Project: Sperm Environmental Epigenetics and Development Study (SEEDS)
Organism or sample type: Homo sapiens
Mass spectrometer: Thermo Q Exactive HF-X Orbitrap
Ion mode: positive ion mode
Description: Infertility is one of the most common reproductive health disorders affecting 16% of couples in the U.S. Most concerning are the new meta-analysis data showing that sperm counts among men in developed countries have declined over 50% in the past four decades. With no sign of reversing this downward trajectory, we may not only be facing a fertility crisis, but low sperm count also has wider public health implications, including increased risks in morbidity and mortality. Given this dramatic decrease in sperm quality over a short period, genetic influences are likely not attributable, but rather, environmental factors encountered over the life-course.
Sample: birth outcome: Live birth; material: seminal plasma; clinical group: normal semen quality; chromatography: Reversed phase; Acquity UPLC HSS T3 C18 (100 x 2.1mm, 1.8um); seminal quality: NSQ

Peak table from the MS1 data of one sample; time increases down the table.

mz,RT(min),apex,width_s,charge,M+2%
717.6184,8.21,3.0e6,6,-,-
698.8630,8.21,1.4e6,8,-,-
700.6444,8.21,1.3e6,16,-,-
419.7243,8.21,1.1e6,6,-,-
173.0288,8.23,2.1e7,19,-,-
163.9766,8.23,2.1e7,8,-,-
118.1226,8.23,2.0e7,8,-,-
166.9849,8.23,1.4e7,11,-,-
132.9583,8.23,1.3e7,17,-,-
717.1173,8.23,7.8e6,6,-,-
731.6231,8.23,1.6e6,13,-,-
731.3726,8.23,1.3e6,14,-,-
440.2447,8.23,1.2e6,8,-,-
796.5843,8.23,9.9e5,16,-,-
482.5301,8.29,3.9e6,9,2,-
482.7812,8.29,3.4e6,9,-,-
237.1097,8.29,1.2e6,8,-,-
166.9849,8.31,1.4e7,6,-,-
634.5764,8.31,1.3e7,6,-,-
634.3282,8.31,6.4e6,9,-,-
222.5757,8.31,2.8e6,13,2,-
498.2710,8.31,1.4e6,6,-,-
444.1442,8.31,1.1e6,11,-,-
215.5680,8.31,9.8e5,11,-,-
418.1349,8.31,9.2e5,13,-,-
396.1529,8.34,2.6e7,11,1,2
319.1514,8.34,2.5e7,6,1,-
279.1589,8.34,2.1e7,6,1,-
591.0534,8.34,1.5e7,5,-,-
787.4014,8.34,1.3e7,5,3,-
261.1484,8.34,9.8e6,6,-,-
116.0707,8.34,7.9e6,14,1,-
482.2775,8.34,3.4e6,11,-,-
482.0267,8.34,3.2e6,9,-,-
120.0809,8.34,1.5e6,14,-,-
206.5627,8.34,9.4e5,9,-,-
365.1933,8.37,1.9e7,6,-,-
590.8028,8.37,1.1e7,5,2,-
420.2743,8.37,9.4e6,5,1,-
409.2195,8.37,5.6e6,6,-,-
333.2059,8.37,1.6e6,8,-,-
412.1179,8.37,8.9e5,11,-,-
196.0029,8.42,1.7e7,19,-,-
166.9849,8.42,1.5e7,8,-,-
151.0053,8.42,1.1e7,17,1,-
185.1151,8.42,2.2e6,11,-,-
181.0836,8.42,1.8e6,8,-,-
482.7815,8.44,5.1e6,5,-,-
482.5306,8.44,4.7e6,8,2,-
579.8887,8.47,1.6e7,5,-,-
614.0678,8.47,1.4e6,8,-,-
613.8165,8.47,1.2e6,8,2,-
132.9583,8.49,1.3e7,10,-,-
634.5785,8.49,9.7e6,5,-,-
634.3278,8.49,7.7e6,5,2,-
103.0754,8.49,3.8e6,189,-,-
195.0993,8.49,3.2e6,8,-,-
239.0912,8.49,2.6e6,6,-,-
407.2039,8.49,1.0e6,5,-,-
173.0288,8.52,2.2e7,6,-,-
134.1176,8.52,9.9e6,163,-,-
724.6231,8.52,2.6e6,11,-,-
724.8747,8.52,2.2e6,11,2,-
279.1590,8.52,2.0e6,5,-,-
357.1882,8.55,5.2e6,6,-,-
263.1641,8.55,1.4e6,8,-,-
102.1152,8.55,1.1e6,85,-,-
166.9849,8.57,1.8e7,14,-,-
203.2230,8.57,4.4e6,73,1,-
174.0288,8.57,1.8e6,221,-,-
129.1387,8.57,1.1e6,76,-,-
725.1256,8.60,1.6e6,16,-,-
852.6938,8.63,1.3e6,11,2,-
682.3558,8.63,1.1e6,11,-,-
422.2900,8.65,4.6e6,6,-,-
409.2196,8.65,4.0e6,8,-,-
682.5563,8.65,2.6e6,6,1,-
333.2058,8.65,2.3e6,6,-,-
852.9439,8.65,2.2e6,6,2,-
682.7573,8.65,2.2e6,14,-,-
161.0122,8.65,2.1e6,51,-,-
351.2164,8.65,1.5e6,6,-,-
239.1253,8.65,1.0e6,14,-,-
134.9965,8.73,8.6e6,55,-,-
682.9581,8.73,2.3e6,21,-,-
683.1588,8.73,1.6e6,14,-,-
683.3582,8.73,1.1e6,32,-,-
181.0288,8.73,1.0e6,113,-,-
173.0288,8.76,2.2e7,30,-,-
132.9583,8.76,1.4e7,26,1,-
163.1329,8.76,3.5e6,5,-,-
415.1784,8.76,3.0e6,5,-,-
315.1953,8.76,2.5e6,6,1,-
145.0496,8.76,1.9e6,82,-,-
175.0257,8.76,1.7e6,246,-,-
397.1679,8.76,1.4e6,8,-,-
455.1711,8.76,9.1e5,10,-,-
185.1149,8.79,1.5e7,8,1,-
229.1410,8.79,4.0e6,19,-,-
422.2899,8.79,3.9e6,6,-,-
687.3637,8.79,2.2e6,6,-,-
310.2011,8.79,2.1e6,11,-,-
687.7656,8.79,2.0e6,13,-,-
858.9536,8.79,1.4e6,10,2,-
687.1633,8.79,1.1e6,6,-,-
135.0328,8.79,8.7e5,6,-,-
330.2272,8.82,7.7e6,5,-,-
687.5644,8.82,1.7e6,8,-,-
859.2049,8.82,1.4e6,10,-,-
405.1882,8.84,4.2e6,8,-,-
161.0961,8.84,1.9e6,8,-,-
201.0886,8.84,1.1e6,5,-,-
687.9649,8.84,1.1e6,20,-,-
98.9842,8.87,8.2e6,6,-,-
155.0468,8.87,2.9e6,6,-,-
131.0105,8.87,1.1e6,5,-,-
688.1659,8.87,9.5e5,25,-,-
483.0273,8.89,8.8e5,11,-,-
166.9849,8.92,1.8e7,13,-,-
600.2878,8.92,4.9e6,5,-,-
343.1514,8.92,1.1e6,6,-,-
273.1670,8.92,1.0e6,16,-,-
853.9451,8.92,8.8e5,30,-,-
163.9767,8.95,2.3e7,62,-,-
196.0029,8.95,2.0e7,36,-,-
349.2007,8.95,2.0e7,5,1,-
331.1901,8.95,1.3e7,6,1,-
163.0605,8.95,3.1e6,17,-,-
405.1584,8.95,2.7e6,6,-,-
421.1307,8.95,1.1e6,12,-,-
174.0321,8.95,9.8e5,275,-,-
793.7887,8.97,1.4e7,9,1,-
793.5888,8.97,1.2e7,6,1,-
793.3891,8.97,5.6e6,5,-,-
661.6586,8.97,2.7e6,8,-,-
195.0868,8.97,2.3e6,17,-,-
172.0326,8.97,2.3e6,248,-,-
189.0374,8.97,2.0e6,17,-,-
661.4919,8.97,2.0e6,6,3,-
181.0711,8.97,1.8e6,17,-,-
233.0784,9.00,1.2e7,6,-,-
793.9887,9.00,1.2e7,9,-,-
223.1304,9.00,3.9e6,9,-,-
213.1097,9.00,2.4e6,6,-,-
149.0598,9.00,2.2e6,4,-,-
257.1358,9.00,1.8e6,9,-,-
191.1043,9.00,1.6e6,9,-,-
151.1118,9.00,8.8e5,9,-,-
409.1896,9.02,2.5e7,8,-,-
281.1898,9.02,1.7e7,8,-,-
273.1847,9.02,1.6e7,8,-,-
794.1892,9.02,8.3e6,8,-,-
456.2413,9.02,5.5e6,7,-,-
334.1223,9.02,5.3e6,8,1,-
794.3897,9.02,4.9e6,8,-,-
259.1691,9.02,4.0e6,4,-,-
91.0543,9.02,3.9e6,6,-,-
131.0856,9.02,3.7e6,8,-,-
129.0699,9.02,3.3e6,4,-,-
217.1223,9.02,3.3e6,9,-,-
95.0856,9.02,3.0e6,6,-,-
187.1118,9.02,2.9e6,8,-,-
145.1013,9.02,2.8e6,4,-,-
81.0699,9.02,2.6e6,6,-,-
105.0700,9.02,2.3e6,4,-,-
117.0699,9.02,2.1e6,4,-,-
474.2520,9.02,1.8e6,7,-,-
133.1012,9.02,1.7e6,6,-,-
159.1169,9.02,1.5e6,4,-,-
119.0856,9.02,1.4e6,4,-,-
193.1220,9.02,1.3e6,4,-,-
661.9922,9.02,1.3e6,8,-,-
221.1167,9.02,1.3e6,8,-,-
94.0414,9.02,1.1e6,8,-,-
859.7049,9.02,1.1e6,25,-,-
93.0699,9.02,1.0e6,8,-,-
121.1013,9.02,8.8e5,6,-,-
391.2089,9.05,1.2e7,7,1,-
83.0855,9.05,2.1e6,91,-,-
101.0962,9.05,1.7e6,79,-,-
367.2114,9.05,1.2e6,17,-,-
211.0940,9.10,1.9e7,6,-,-
217.1434,9.10,5.0e6,5,-,-
125.0962,9.10,1.9e6,6,-,-
203.1278,9.10,1.8e6,5,-,-
157.1224,9.10,9.7e5,9,-,-
173.0289,9.13,2.1e7,15,-,-
166.9849,9.13,2.0e7,15,-,-
196.0029,9.13,1.9e7,15,-,-
132.9583,9.13,1.5e7,15,-,-
409.2195,9.13,3.7e6,6,-,-
407.2039,9.13,1.6e6,6,-,-
725.3845,9.15,7.7e6,5,-,-
580.3076,9.15,1.6e6,6,-,-
135.0329,9.15,9.3e5,26,-,-
417.1940,9.18,2.3e6,6,-,-
305.1745,9.20,2.4e7,6,1,-
287.1640,9.20,6.1e6,9,-,-
474.2521,9.23,1.2e7,4,-,-
310.2011,9.25,2.2e7,6,-,-
261.1848,9.25,1.4e7,6,-,-
275.2005,9.25,8.1e6,4,-,-
91.0543,9.25,7.1e6,6,-,-
145.1013,9.25,6.2e6,7,-,-
131.0857,9.25,5.3e6,6,-,-
105.0700,9.25,4.8e6,6,-,-
159.1169,9.25,4.1e6,10,-,-
259.1692,9.25,4.0e6,7,-,-
95.0856,9.25,3.5e6,6,-,-
107.0856,9.25,3.2e6,6,-,-
129.0700,9.25,2.8e6,7,-,-
219.1380,9.25,2.7e6,9,-,-
119.0857,9.25,2.5e6,7,-,-
117.0700,9.25,2.2e6,6,-,-
94.0414,9.25,2.1e6,6,-,-
245.1536,9.25,1.9e6,7,-,-
115.0543,9.25,1.8e6,7,-,-
128.0622,9.25,1.7e6,7,-,-
133.1013,9.25,1.7e6,4,-,-
157.1013,9.25,1.7e6,7,-,-
93.0700,9.25,1.7e6,6,-,-
143.0856,9.25,1.7e6,7,-,-
235.1303,9.25,1.6e6,15,-,-
247.1692,9.25,1.5e6,7,-,-
183.1169,9.25,1.4e6,5,-,-
111.0805,9.25,1.4e6,7,-,-
225.1638,9.25,1.2e6,9,-,-
237.1479,9.25,1.2e6,6,-,-
187.1330,9.27,2.1e7,7,1,-
109.1013,9.27,1.9e7,7,1,-
243.0904,9.27,5.6e6,7,-,-
155.1068,9.27,5.6e6,7,-,-
259.0626,9.27,3.9e6,7,-,-
217.0472,9.27,3.4e6,6,-,-
213.1097,9.27,3.0e6,9,-,-
173.1173,9.27,2.9e6,7,-,-
172.1333,9.27,2.7e6,7,-,-
163.0391,9.27,2.0e6,9,-,-
237.1097,9.27,1.9e6,10,-,-
290.0810,9.27,1.9e6,9,-,-
258.0548,9.27,1.8e6,7,-,-
137.0962,9.27,1.6e6,7,-,-
209.1148,9.27,1.6e6,7,-,-
190.1439,9.27,1.0e6,7,-,-
127.1119,9.30,1.8e6,9,-,-
281.0862,9.30,9.2e5,5,-,-
369.2270,9.32,2.4e6,6,-,-
185.0574,9.32,1.5e6,6,-,-
347.1826,9.34,2.3e7,6,1,-
784.9181,9.34,2.2e7,6,2,-
315.1952,9.34,2.2e7,6,1,-
671.1102,9.34,1.8e7,4,-,-
307.1901,9.34,1.8e7,6,-,-
670.8595,9.34,1.3e7,4,2,-
628.3363,9.34,1.1e7,6,-,-
297.1847,9.34,1.0e7,6,1,-
628.5368,9.34,8.8e6,6,-,-
289.1796,9.34,7.4e6,6,-,-
407.1740,9.34,6.8e6,6,-,-
628.1356,9.34,5.5e6,6,-,-
271.1690,9.34,4.4e6,6,-,-
163.0754,9.34,1.6e6,6,-,-
287.2004,9.34,1.6e6,7,-,-
826.1857,9.37,5.2e6,7,-,-
166.9849,9.39,2.0e7,8,-,-
118.1227,9.45,2.2e7,81,-,-
173.0288,9.45,2.1e7,37,-,-
134.9965,9.45,8.2e6,14,-,-
140.0683,9.45,3.4e6,103,-,-
154.9557,9.45,2.8e6,16,-,-
811.6613,9.45,2.4e6,12,-,-
811.4099,9.45,2.0e6,16,2,-
649.3291,9.45,1.8e6,10,-,-
649.7313,9.45,1.8e6,10,-,-
409.2194,9.45,1.2e6,20,-,-
649.1284,9.45,1.2e6,8,-,-
166.9849,9.47,2.1e7,6,-,-
196.0029,9.47,2.0e7,13,-,-
132.9583,9.47,1.6e7,22,-,-
649.5303,9.47,2.0e6,12,-,-
411.2351,9.47,1.7e6,5,-,-
649.9324,9.47,1.5e6,10,-,-
811.1591,9.47,1.3e6,13,-,-
650.1332,9.47,9.8e5,12,-,-
231.1379,9.52,1.7e7,4,-,-
261.1848,9.52,1.7e7,4,-,-
287.2003,9.52,1.5e7,4,-,-
273.1846,9.52,1.4e7,4,1,-
189.0910,9.52,1.4e7,4,-,-
289.1796,9.52,1.4e7,4,-,-
271.1690,9.52,1.3e7,4,-,-
269.1898,9.52,1.2e7,4,-,-
213.1273,9.52,1.2e7,4,-,-
91.0543,9.52,9.8e6,4,-,-
255.1742,9.52,9.5e6,4,-,-
243.1743,9.52,9.3e6,4,-,-
131.0856,9.52,8.9e6,4,-,-
145.1013,9.52,8.2e6,4,-,-
97.8004,9.52,7.5e6,4,-,-
413.1908,9.52,7.1e6,8,-,-
95.0856,9.52,7.0e6,4,-,-
129.0699,9.52,6.8e6,4,-,-
201.1274,9.52,6.7e6,4,-,-
187.1118,9.52,6.5e6,4,-,-
389.1933,9.52,6.5e6,17,-,-
105.0699,9.52,6.2e6,4,-,-
405.1364,9.52,6.1e6,7,-,-
203.1066,9.52,6.0e6,4,-,-
407.1824,9.52,5.8e6,4,-,-
173.0961,9.52,5.7e6,4,-,-
207.1014,9.52,5.5e6,4,-,-
161.0961,9.52,5.5e6,4,-,-
143.0856,9.52,5.5e6,4,-,-
171.1168,9.52,5.4e6,4,-,-
217.1223,9.52,5.3e6,4,-,-
117.0699,9.52,4.9e6,4,-,-
128.0621,9.52,4.7e6,4,-,-
245.1899,9.52,4.6e6,4,-,-
227.1793,9.52,4.5e6,4,-,-
169.1012,9.52,4.5e6,4,-,-
159.1169,9.52,4.4e6,4,-,-
119.0856,9.52,4.2e6,5,-,-
155.0856,9.52,3.9e6,4,-,-
157.1012,9.52,3.8e6,4,-,-
199.1117,9.52,3.8e6,4,-,-
185.0961,9.52,3.8e6,4,-,-
205.1223,9.52,3.8e6,4,-,-
115.0543,9.52,3.7e6,4,-,-
191.1066,9.52,3.6e6,4,-,-
147.0805,9.52,3.6e6,4,-,-
175.1118,9.52,3.5e6,4,-,-
145.0648,9.52,3.4e6,4,-,-
183.1169,9.52,3.4e6,4,-,-
219.1379,9.52,3.3e6,5,-,-
94.0414,9.52,3.3e6,4,-,-
107.0492,9.52,3.3e6,5,-,-
81.0699,9.52,3.1e6,7,-,-
133.1012,9.52,3.1e6,5,-,-
167.1067,9.52,3.1e6,4,-,-
141.0699,9.52,3.0e6,7,-,-
305.2110,9.52,3.0e6,4,-,-
189.1274,9.52,2.9e6,4,-,-
109.0649,9.52,2.7e6,4,-,-
121.0649,9.52,2.6e6,7,-,-
215.1430,9.52,2.4e6,4,-,-
233.1535,9.52,2.3e6,4,-,-
812.1638,9.52,2.3e6,12,-,-
93.0699,9.52,2.2e6,7,-,-
369.2271,9.52,2.2e6,8,-,-
147.1169,9.52,2.2e6,5,-,-
427.1423,9.52,2.1e6,7,-,-
257.1535,9.52,1.9e6,7,-,-
181.1223,9.52,1.7e6,4,-,-
235.1329,9.52,1.6e6,7,-,-
179.1067,9.52,1.5e6,6,-,-
135.1169,9.52,1.5e6,7,-,-
371.2429,9.52,1.4e6,6,-,-
95.0492,9.52,1.4e6,10,-,-
97.0648,9.52,1.0e6,10,-,-
423.1463,9.54,1.5e7,7,1,44
263.2004,9.54,8.5e6,5,-,-
404.1279,9.54,7.9e6,8,-,-
395.2402,9.54,7.2e6,7,-,-
185.1325,9.54,5.2e6,4,-,-
149.0962,9.54,4.9e6,4,-,-
307.1902,9.54,3.9e6,4,-,-
121.1012,9.54,3.0e6,5,-,-
107.0856,9.54,2.7e6,5,-,-
207.1379,9.54,2.3e6,5,-,-
133.0649,9.54,2.1e6,5,-,-
163.1117,9.54,2.0e6,7,-,-
123.0805,9.54,2.0e6,7,-,-
456.2414,9.54,1.9e6,4,-,-
373.1984,9.54,1.2e6,7,-,-
221.1536,9.54,1.1e6,5,-,-
251.1268,9.54,1.1e6,8,-,-
421.2220,9.56,2.8e6,8,-,-
299.2004,9.59,2.2e7,4,1,-
409.1896,9.59,1.3e7,4,1,-
425.1621,9.59,4.7e6,4,-,-
461.2145,9.59,4.3e6,6,-,-
289.2160,9.59,4.2e6,6,-,-
275.2004,9.59,3.7e6,6,-,-
415.2066,9.59,2.6e6,7,-,-
427.1608,9.59,2.1e6,14,-,-
271.2054,9.59,2.0e6,5,-,-
247.1692,9.59,1.6e6,5,-,-
403.2113,9.59,1.5e6,6,-,-
371.1827,9.61,1.4e7,9,1,-
349.2007,9.61,4.9e6,13,1,-
165.0887,9.61,1.3e6,6,-,-
378.2637,9.64,6.6e6,6,-,-
161.0121,9.64,2.2e6,9,-,-
191.1043,9.66,2.1e6,6,-,-
83.0216,9.66,1.5e6,21,-,-
156.9528,9.66,9.4e5,32,-,-
136.9897,9.69,5.6e6,25,-,-
273.1847,9.77,2.3e7,6,-,-
281.1898,9.77,1.7e7,6,-,-
409.1897,9.77,1.6e7,6,1,-
